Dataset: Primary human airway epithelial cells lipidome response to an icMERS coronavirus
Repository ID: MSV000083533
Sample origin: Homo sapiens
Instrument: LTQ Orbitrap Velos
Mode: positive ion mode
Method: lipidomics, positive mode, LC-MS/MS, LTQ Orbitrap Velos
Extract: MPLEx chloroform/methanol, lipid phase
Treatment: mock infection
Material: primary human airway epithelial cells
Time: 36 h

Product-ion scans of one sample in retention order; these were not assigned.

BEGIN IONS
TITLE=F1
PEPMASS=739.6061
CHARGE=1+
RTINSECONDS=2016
455.130 44
457.275 26
641.643 42
679.495 27
680.579 30
681.485 37
703.069 18
703.735 100
721.475 94
722.418 24
END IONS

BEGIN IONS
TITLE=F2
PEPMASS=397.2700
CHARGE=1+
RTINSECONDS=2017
109.073 13
337.373 17
338.324 19
341.315 44
351.374 16
354.423 28
355.350 17
369.354 22
378.438 41
379.395 100
END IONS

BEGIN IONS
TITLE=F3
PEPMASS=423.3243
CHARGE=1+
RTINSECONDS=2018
126.957 9
319.311 14
333.413 10
363.335 11
366.421 16
377.429 10
382.195 67
404.415 13
405.332 100
406.338 13
END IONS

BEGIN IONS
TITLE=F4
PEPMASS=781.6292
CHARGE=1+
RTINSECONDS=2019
146.982 51
184.073 100
185.077 14
232.087 6
407.164 6
409.173 9
423.151 23
425.164 11
576.503 13
598.491 11
END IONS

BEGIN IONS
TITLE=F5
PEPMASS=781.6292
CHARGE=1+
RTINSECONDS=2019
598.565 11
599.571 15
715.530 8
721.607 11
722.572 62
723.569 100
733.584 11
745.491 10
763.489 30
764.442 11
END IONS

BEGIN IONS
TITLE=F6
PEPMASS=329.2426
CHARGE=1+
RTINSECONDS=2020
207.085 8
209.091 100
251.126 15
253.047 20
255.233 7
283.241 8
298.349 13
301.332 9
311.239 57
312.325 11
END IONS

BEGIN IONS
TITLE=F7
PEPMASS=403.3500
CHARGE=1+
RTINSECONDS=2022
175.131 4
176.100 4
254.221 4
258.215 4
272.248 5
356.390 5
366.382 60
367.363 27
384.391 100
385.371 47
END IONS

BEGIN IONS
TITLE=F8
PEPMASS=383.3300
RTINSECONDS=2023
157.135 1
253.188 2
257.263 3
271.256 2
323.294 7
324.301 3
327.150 2
365.347 31
366.258 1
383.328 100
END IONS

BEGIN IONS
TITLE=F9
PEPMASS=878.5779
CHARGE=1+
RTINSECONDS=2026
527.404 9
637.329 8
693.365 45
731.522 36
749.409 100
787.605 12
805.552 14
843.653 11
860.676 9
861.637 6
END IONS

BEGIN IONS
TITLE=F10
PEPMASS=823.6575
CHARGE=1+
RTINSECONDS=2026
106.910 5
184.073 100
185.077 8
188.068 4
271.093 4
298.941 4
423.151 41
423.321 15
441.158 6
541.302 5
END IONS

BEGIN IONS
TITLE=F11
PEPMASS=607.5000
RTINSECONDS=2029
323.226 96
341.236 100
359.247 5
END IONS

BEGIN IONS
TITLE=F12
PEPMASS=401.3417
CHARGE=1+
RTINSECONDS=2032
175.094 7
239.190 3
253.211 5
257.231 5
271.227 7
285.337 3
355.399 6
365.393 68
383.359 100
384.079 4
END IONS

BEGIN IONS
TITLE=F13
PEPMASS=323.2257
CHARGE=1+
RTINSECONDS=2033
95.067 9
111.063 8
137.158 8
167.125 16
179.225 9
219.107 11
245.104 28
287.316 9
305.265 100
306.349 12
END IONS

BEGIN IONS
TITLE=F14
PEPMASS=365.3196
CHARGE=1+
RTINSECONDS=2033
157.045 20
159.113 23
197.098 12
211.123 14
225.121 14
239.131 20
253.212 29
309.316 21
329.322 24
347.290 100
END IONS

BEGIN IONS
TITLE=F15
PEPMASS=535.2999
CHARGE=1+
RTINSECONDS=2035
193.084 10
205.094 15
207.085 66
233.097 12
311.172 40
327.248 11
337.195 17
413.240 100
415.241 90
517.405 33
END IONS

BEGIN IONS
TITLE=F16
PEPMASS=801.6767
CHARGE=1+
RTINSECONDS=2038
184.038 39
517.251 12
616.680 23
660.746 22
681.458 9
741.752 13
742.582 12
743.620 9
783.598 100
784.617 10
END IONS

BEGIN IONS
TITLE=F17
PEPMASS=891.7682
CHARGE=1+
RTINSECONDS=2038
184.074 21
198.944 3
207.996 7
224.978 4
285.976 4
386.055 4
489.223 14
490.240 14
491.240 100
804.570 3
END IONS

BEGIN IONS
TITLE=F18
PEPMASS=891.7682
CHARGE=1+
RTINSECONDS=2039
490.306 7
491.260 53
492.324 5
606.607 6
607.529 100
608.670 6
832.846 5
855.596 6
873.628 37
874.586 12
END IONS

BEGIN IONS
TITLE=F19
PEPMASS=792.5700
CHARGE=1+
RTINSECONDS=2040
605.665 12
606.671 19
607.652 100
774.682 11
END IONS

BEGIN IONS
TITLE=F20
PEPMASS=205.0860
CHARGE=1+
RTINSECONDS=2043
109.018 11
123.136 13
134.131 7
135.110 54
145.089 6
149.126 68
163.126 29
177.134 16
187.104 100
188.144 20
END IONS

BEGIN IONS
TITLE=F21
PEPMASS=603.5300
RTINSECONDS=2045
247.213 6
265.197 29
319.146 4
321.330 10
341.341 12
383.437 3
529.549 7
585.473 26
586.468 8
603.536 100
END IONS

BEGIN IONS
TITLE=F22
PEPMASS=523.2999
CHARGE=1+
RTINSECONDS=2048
117.058 13
193.108 8
221.153 10
309.294 9
325.221 49
401.278 100
445.404 3
505.328 5
END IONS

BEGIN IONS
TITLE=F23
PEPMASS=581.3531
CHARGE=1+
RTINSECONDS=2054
461.443 3
521.427 8
525.253 17
526.286 4
537.508 3
545.469 3
562.640 17
563.586 100
564.545 12
END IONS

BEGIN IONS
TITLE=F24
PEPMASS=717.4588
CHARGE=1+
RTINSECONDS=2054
135.080 12
149.096 6
163.148 3
184.073 100
185.077 4
191.143 100
329.243 6
717.450 3
END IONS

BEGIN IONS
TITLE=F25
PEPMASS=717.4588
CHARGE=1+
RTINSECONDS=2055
191.054 6
532.123 7
644.422 25
682.617 4
698.739 4
699.799 19
700.509 100
END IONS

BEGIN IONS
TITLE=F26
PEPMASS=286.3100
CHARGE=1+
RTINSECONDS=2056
268.283 100
269.222 13
END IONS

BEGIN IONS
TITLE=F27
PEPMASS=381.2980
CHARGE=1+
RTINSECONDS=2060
269.255 6
307.234 5
321.353 8
323.278 11
325.332 5
335.322 8
345.325 12
362.337 5
363.310 100
364.308 5
END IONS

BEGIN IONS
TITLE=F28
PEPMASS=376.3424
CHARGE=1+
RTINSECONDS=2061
207.151 7
243.203 11
299.274 9
313.283 9
316.270 8
321.174 88
334.367 9
341.220 19
358.282 100
359.318 81
END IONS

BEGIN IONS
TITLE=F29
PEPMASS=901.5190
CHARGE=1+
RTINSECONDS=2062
569.298 9
619.371 12
641.533 72
716.825 69
781.730 16
815.646 12
841.576 10
882.941 16
883.651 100
885.380 10
END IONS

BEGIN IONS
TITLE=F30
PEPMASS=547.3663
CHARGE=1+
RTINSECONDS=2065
309.218 8
339.328 12
427.353 9
443.340 9
487.490 11
489.485 9
511.549 7
528.471 17
529.490 100
530.449 32
END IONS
